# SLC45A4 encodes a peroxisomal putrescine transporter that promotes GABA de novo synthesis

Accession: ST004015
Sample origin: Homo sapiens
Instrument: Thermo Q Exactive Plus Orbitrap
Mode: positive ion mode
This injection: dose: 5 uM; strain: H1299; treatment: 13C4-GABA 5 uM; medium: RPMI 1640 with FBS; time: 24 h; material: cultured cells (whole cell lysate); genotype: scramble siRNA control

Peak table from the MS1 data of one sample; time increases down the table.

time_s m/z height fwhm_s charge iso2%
954 134.081 9.5e4 153 - -
954 310.912 3.6e4 150 - -
955 204.922 4.9e4 282 - -
955 117.087 3.2e4 183 - -
956 156.076 1.3e5 47 - -
956 284.888 1.2e5 47 - -
956 85.042 4.1e4 8 - -
957 340.883 6.4e4 61 - -
957 300.891 7.5e4 45 - -
957 382.865 4.6e4 22 - -
958 240.924 7.2e4 37 - -
958 148.097 3.3e4 154 - -
958 248.912 3.4e4 155 - -
958 246.933 8.3e4 283 - -
958 350.216 5.1e4 118 - -
961 220.925 1.9e5 107 - -
962 85.042 3.8e4 3 - -
962 242.907 9.5e4 136 - -
963 779.517 5.0e4 6 - -
963 779.608 3.4e4 10 - -
964 714.641 5.1e4 10 - -
964 714.473 4.3e4 8 3 -
965 85.042 4.1e4 7 - -
965 714.724 6.4e4 6 - -
965 857.467 3.6e4 4 - -
966 714.557 5.3e4 7 - -
967 714.892 3.6e4 12 - -
967 779.699 3.7e4 7 - -
968 779.425 3.2e4 8 - -
972 85.042 4.4e4 4 - -
981 85.042 4.5e4 2 - -
984 167.106 4.7e4 161 - -
987 85.042 4.2e4 7 - -
991 353.229 3.8e4 126 - -
1000 85.042 4.2e4 9 - -
1005 85.042 4.1e4 4 - -
1007 150.112 7.8e4 627 - -
1015 85.042 4.1e4 8 - -
1018 85.042 4.4e4 2 - -
1019 85.042 4.5e4 3 - -
1022 85.042 4.1e4 4 - -
1025 343.144 4.4e4 24 - -
1026 85.042 4.1e4 2 - -
1028 85.042 4.3e4 8 - -
1030 286.216 1.9e5 307 - -
1030 205.068 5.4e4 124 - -
1030 135.080 4.7e4 182 - -
1034 305.159 3.4e4 142 - -
1034 422.289 4.3e4 204 - -
1036 85.042 4.3e4 3 - -
1036 188.128 4.3e4 631 - -
1039 272.200 8.1e4 199 - -
1040 330.263 6.6e4 152 - -
1041 266.123 3.2e4 133 - -
1043 164.920 1.8e5 209 - -
1043 96.045 5.2e4 700 - -
1044 324.216 1.1e5 159 - -
1047 144.063 4.1e4 118 - -
1049 189.073 9.0e4 135 - -
1050 152.128 7.3e4 153 - -
1051 85.042 4.4e4 10 - -
1052 204.913 3.5e4 108 - -
1052 225.109 3.2e4 137 - -
1056 257.099 4.4e4 157 - -
1058 301.140 3.9e4 122 - -
1059 368.945 3.8e4 108 - -
1062 85.042 4.3e4 6 - -
1065 292.959 5.1e4 65 - -
1066 268.914 7.7e4 262 - -
1066 246.923 7.1e4 108 - -
1066 85.042 3.9e4 3 - -
1068 185.117 3.2e4 339 - -
1069 210.956 1.3e5 114 - -
1070 331.001 4.9e4 76 - -
1070 327.007 1.4e5 146 - -
1070 304.247 1.2e5 153 - -
1071 338.341 1.8e5 18 - -
1071 264.253 1.2e5 151 1 -
1071 413.265 4.1e4 23 - -
1072 304.284 3.8e4 33 - -
1072 464.373 4.1e4 18 - -
1073 436.341 1.1e5 91 - -
1073 256.154 9.2e4 151 - -
1073 172.133 4.7e4 319 - -
1073 85.042 4.6e4 9 - -
1074 396.394 5.3e4 16 - -
1074 372.065 3.8e4 73 - -
1074 437.345 3.4e4 27 - -
1074 284.185 2.2e5 140 - -
1074 339.344 5.2e4 15 - -
1075 226.904 1.0e5 165 - -
1075 287.220 6.2e4 207 - -
1075 266.897 3.2e4 67 - -
1075 374.062 4.0e4 63 - -
1076 172.096 6.1e4 783 - -
1076 230.247 2.1e5 24 1 -
1076 270.894 3.3e4 87 - -
1077 211.096 9.9e4 153 - -
1077 182.117 8.3e4 264 - -
1077 447.346 3.4e4 16 - -
1078 285.188 3.8e4 89 - -
1079 247.226 1.0e5 156 - -
1079 292.284 5.3e4 134 - -
1079 308.907 3.1e4 74 - -
1080 226.987 1.8e5 83 - -
1080 85.042 3.3e4 4 - -
1081 237.196 5.8e4 39 - -
1082 294.938 4.4e4 68 - -
1082 332.951 3.5e4 60 - -
1083 85.042 3.7e4 29 - -
1083 186.149 3.4e4 299 - -
1085 365.135 3.3e4 39 - -
1085 721.505 3.5e4 14 - -
1086 162.091 4.4e4 76 - -
1086 326.377 4.0e4 19 - -
1086 184.133 3.4e4 349 - -
1087 332.330 4.0e4 18 - -
1087 154.122 3.2e4 299 - -
1088 684.201 4.7e4 16 - -
1089 266.922 3.5e4 61 - -
1090 304.299 6.4e4 15 - -
1090 250.949 2.3e5 79 - -
1090 156.138 1.1e5 218 - -
1091 318.899 1.4e5 117 - -
1093 181.133 4.0e4 248 - -
1093 316.920 1.0e5 77 - -
1093 274.936 5.1e4 167 - -
1093 284.330 3.8e4 18 - -
1093 758.220 6.1e4 18 1 57
1093 244.263 5.3e4 22 - -
1095 312.362 5.1e4 23 - -
1095 358.918 3.8e4 88 - -
1095 526.882 3.7e4 76 - -
1095 380.900 7.7e4 78 - -
1097 698.253 3.4e4 18 - -
1098 832.238 3.4e4 18 1 -
1099 202.180 1.3e5 160 - -
1099 402.882 4.7e4 75 - -
1102 214.252 3.3e4 17 - -
1105 98.097 3.5e4 50 - -
1107 274.910 1.7e5 206 - -
1110 292.876 3.5e4 207 - -
1112 75.100 4.5e4 73 - -
1113 113.107 2.9e5 57 1 -
1114 156.149 4.8e4 39 - -
1116 157.133 1.0e5 46 - -
1119 139.123 1.4e5 50 - -
1119 184.181 3.4e4 35 - -
1120 262.164 4.7e4 120 - -
1122 329.243 3.5e4 87 - -
1127 408.285 3.6e4 67 - -
1129 432.387 3.7e4 69 - -
1131 238.201 2.1e5 116 - -
1131 416.373 8.0e4 105 - -
1131 158.190 5.5e4 45 - -
1133 322.185 2.1e5 104 - -
1133 389.214 5.2e4 105 - -
1134 431.383 1.3e5 70 - -
1134 149.013 5.1e4 75 - -
1134 407.282 2.1e5 75 - -
1135 388.211 2.1e5 107 - -
1135 273.253 3.6e4 92 - -
1136 323.189 4.0e4 65 - -
1138 149.117 3.3e4 163 - -
1138 208.934 4.7e4 130 - -
1139 336.310 5.8e4 117 - -
1139 110.060 3.7e4 198 - -
1141 244.190 9.7e4 173 - -
1144 214.983 3.4e4 123 - -
1148 296.242 5.4e4 147 - -
1150 274.273 3.2e4 161 - -
1150 230.916 5.0e4 161 - -
1151 219.174 9.5e4 167 - -
1153 217.107 1.8e5 348 - -
1154 196.154 1.7e5 129 - -
1156 224.881 7.8e4 140 - -
1158 138.091 3.7e4 216 - -
1159 358.200 3.4e4 199 - -
1159 290.852 4.2e4 118 - -
1160 184.889 1.5e5 141 - -
1160 131.162 7.1e4 55 - -
1161 144.174 9.5e4 115 - -
1161 182.190 3.2e4 71 - -
1165 339.344 3.6e4 124 - -
1168 229.198 3.3e4 136 - -
1170 162.907 1.8e5 146 - -
1178 240.180 1.3e5 205 - -
1187 288.289 1.4e5 225 - -
1191 81.045 9.4e4 220 - -
1200 247.884 8.1e4 133 - -
1201 124.076 5.7e4 193 - -
1211 269.866 5.1e4 135 - -
1233 103.131 4.1e4 50 - -
1234 205.918 3.3e4 186 - -
1235 116.107 1.4e5 214 - -
1239 116.143 4.7e4 41 - -
1242 178.133 4.9e4 45 - -
1247 204.939 3.6e4 134 - -
1258 338.900 3.4e4 182 - -
1260 133.076 6.8e4 33 - -
1262 192.944 9.6e4 166 - -
1266 101.116 3.9e4 63 - -
1268 89.116 4.5e4 30 - -
1287 128.143 6.8e4 22 - -
1292 73.077 1.1e5 24 - -
1293 181.032 1.3e5 3 - -
1308 141.102 3.2e4 49 - -
1318 81.045 8.4e4 2 - -
